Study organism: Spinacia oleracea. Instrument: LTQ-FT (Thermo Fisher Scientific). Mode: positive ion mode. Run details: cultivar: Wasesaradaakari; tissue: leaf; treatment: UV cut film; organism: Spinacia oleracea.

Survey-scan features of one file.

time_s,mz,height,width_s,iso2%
1005,921.398,8.8e3,11,-
1007,691.059,1.4e4,11,-
1007,789.779,1.3e4,9,-
1007,425.271,9.5e3,13,-
1007,394.895,9.0e3,11,-
1007,1382.072,8.9e3,9,-
1007,399.165,8.3e3,9,-
1011,552.839,1.3e4,11,-
1011,789.765,1.3e4,26,-
1014,312.152,1.7e4,7,-
1014,553.300,1.3e4,9,-
1014,325.150,1.1e4,7,-
1014,502.575,1.0e4,16,-
1016,951.263,1.1e4,7,-
1018,394.882,1.1e4,29,-
1020,691.032,1.8e4,14,-
1020,614.252,1.7e4,16,-
1020,789.744,1.4e4,7,-
1020,552.822,1.2e4,7,-
1020,425.255,1.1e4,20,-
1020,1105.624,1.1e4,7,-
1020,502.569,1.0e4,14,-
1020,308.001,1.0e4,60,-
1020,339.129,1.0e4,7,-
1020,460.690,9.9e3,16,-
1020,394.877,8.3e3,14,-
1021,552.830,1.5e4,16,-
1021,589.567,8.4e3,5,-
1021,266.233,8.1e3,52,-
1023,805.354,1.1e4,11,-
1025,786.166,1.6e4,11,-
1027,255.091,2.4e4,9,-
1027,460.091,2.1e4,9,-
1027,460.701,9.8e3,25,-
1027,425.264,9.6e3,44,-
1029,517.229,2.9e4,9,-
1029,350.117,2.1e4,18,-
1029,236.184,2.1e4,28,-
1029,386.202,8.9e3,8,-
1029,509.174,8.7e3,9,-
1029,393.586,8.0e3,9,-
1031,691.030,1.8e4,9,-
1031,614.252,1.7e4,9,-
1031,413.142,1.2e4,8,-
1033,249.206,9.0e3,61,-
1034,288.135,1.3e4,6,-
1034,420.144,8.8e3,11,-
1034,394.900,8.3e3,11,-
1036,805.337,9.8e3,8,-
1038,552.848,1.4e4,19,-
1038,394.894,1.1e4,17,-
1038,425.267,9.5e3,34,-
1040,385.186,1.9e4,7,-
1040,789.782,1.2e4,15,-
1042,540.948,2.7e4,154,-
1042,255.091,2.1e4,13,-
1042,349.489,1.0e4,9,-
1042,469.354,1.0e4,79,-
1044,614.300,1.2e4,7,-
1044,541.282,1.2e4,19,-
1044,691.087,1.1e4,17,-
1044,552.870,9.7e3,7,-
1044,309.998,8.8e3,19,-
1044,789.804,8.4e3,15,-
1046,339.129,1.6e4,7,-
1046,356.155,1.1e4,7,-
1047,394.894,1.0e4,9,-
1047,308.001,8.7e3,14,-
1049,656.544,1.8e4,9,-
1049,691.035,1.6e4,7,-
1049,552.830,1.3e4,12,-
1049,425.257,9.5e3,14,-
1049,460.695,9.0e3,11,-
1051,656.944,2.9e4,11,-
1051,657.146,2.0e4,10,-
1051,614.272,1.8e4,31,-
1051,789.769,1.5e4,32,-
1051,411.671,1.2e4,7,-
1053,308.472,1.1e4,9,-
1053,460.703,9.0e3,17,-
1053,394.887,8.9e3,15,-
1054,780.288,1.9e4,7,-
1054,352.139,1.9e4,10,-
1054,657.346,1.3e4,8,-
1056,691.067,1.7e4,27,-
1056,205.097,1.4e4,7,-
1056,394.904,1.1e4,8,-
1056,309.998,9.9e3,48,-
1056,460.721,9.6e3,17,-
1058,1062.471,2.6e4,7,-
1058,710.194,2.2e4,12,-
1058,574.241,1.4e4,5,-
1059,552.847,2.0e4,14,-
1059,605.283,1.8e4,10,-
1059,394.898,1.7e4,10,-
1059,502.590,1.6e4,54,-
1059,368.572,1.2e4,13,-
1059,521.202,8.1e3,10,-
1059,345.537,8.1e3,37,-
1061,246.124,2.1e4,7,-
1061,921.401,1.5e4,26,-
1061,425.271,1.5e4,17,-
1061,1105.674,1.4e4,17,-
1061,1382.073,1.4e4,35,-
1061,460.710,1.4e4,8,-
1061,269.802,9.6e3,32,-
1063,791.393,2.9e4,7,-
1063,552.855,2.0e4,10,-
1063,502.596,1.3e4,12,-
1063,445.214,1.2e4,7,-
1063,425.277,1.1e4,36,-
1063,359.734,9.9e3,49,-
1063,215.843,8.1e3,50,-
1064,593.199,1.3e4,7,-
1064,469.354,1.2e4,39,-
1068,389.108,1.2e4,9,-
1068,406.135,9.2e3,9,-
1070,503.214,2.4e4,7,-
1070,236.184,1.9e4,17,-
1070,550.178,1.5e4,7,-
1070,308.001,1.1e4,23,-
1072,789.757,1.2e4,8,-
1072,656.351,9.0e3,11,-
1072,455.177,8.6e3,8,-
1072,921.377,8.2e3,16,-
1072,1105.652,8.0e3,11,-
1075,1095.876,1.6e4,6,-
1077,1095.475,1.4e4,8,-
1077,1095.278,1.1e4,8,-
1077,1095.677,1.0e4,10,-
1077,381.036,9.9e3,60,-
1077,1120.732,9.8e3,198,-
1079,473.202,1.3e4,8,-
1079,1105.692,1.3e4,17,-
1079,921.421,1.1e4,17,-
1079,460.718,1.1e4,21,-
1081,791.294,1.9e4,6,-
1081,541.282,1.3e4,17,-
1081,791.545,1.2e4,8,-
1083,550.178,1.9e4,9,-
1083,425.283,1.1e4,13,-
1083,368.579,8.1e3,15,-
1085,502.607,1.1e4,15,-
1087,614.293,1.9e4,21,-
1087,394.911,1.1e4,27,-
1090,394.903,1.4e4,21,-
1090,551.353,1.2e4,43,-
1090,425.277,1.2e4,6,-
1094,460.709,9.6e3,9,-
1094,394.894,9.6e3,13,-
1094,502.589,9.5e3,13,-
1096,695.950,1.7e4,7,-
1096,695.749,1.5e4,9,-
1096,580.125,1.4e4,7,-
1096,552.871,1.3e4,24,-
1096,579.959,1.3e4,7,-
1096,308.001,1.1e4,24,-
1096,309.998,9.2e3,13,-
1096,695.549,8.6e3,7,-
1102,691.084,1.6e4,20,-
1102,614.299,1.5e4,13,-
1102,789.808,1.3e4,18,-
1102,674.343,1.3e4,7,-
1102,541.281,1.2e4,18,-
1102,1105.711,1.0e4,11,-
1102,921.427,1.0e4,24,-
1102,460.727,9.7e3,29,-
1103,674.142,1.2e4,7,-
1107,457.112,2.9e4,9,-
1107,1123.681,1.6e4,102,-
1110,541.281,1.1e4,27,-
1112,691.047,1.5e4,9,-
1112,440.149,1.4e4,7,-
1112,1382.065,1.2e4,17,-
1114,588.035,2.5e4,7,-
1114,686.038,2.0e4,8,-
1114,801.247,1.6e4,15,-
1114,818.273,1.4e4,15,-
1114,588.463,1.3e4,8,-
1114,591.171,1.2e4,8,-
1114,502.589,1.1e4,19,-
1114,425.268,1.0e4,15,-
1114,686.373,9.5e3,10,-
1116,789.797,2.7e4,11,-
1116,350.117,2.6e4,69,-
1116,588.178,2.1e4,11,-
1116,588.321,1.9e4,10,-
1116,332.150,1.7e4,8,-
1116,685.872,1.6e4,11,-
1116,425.284,1.6e4,12,-
1116,394.905,1.6e4,25,-
1116,249.206,8.3e3,54,-
1117,552.860,2.8e4,6,-
1117,236.184,2.7e4,31,-
1117,461.205,2.6e4,6,-
1117,1382.097,2.4e4,30,-
1117,165.742,2.1e4,6,-
1117,502.601,2.0e4,8,-
1117,1105.700,2.0e4,9,-
1117,921.425,1.9e4,9,-
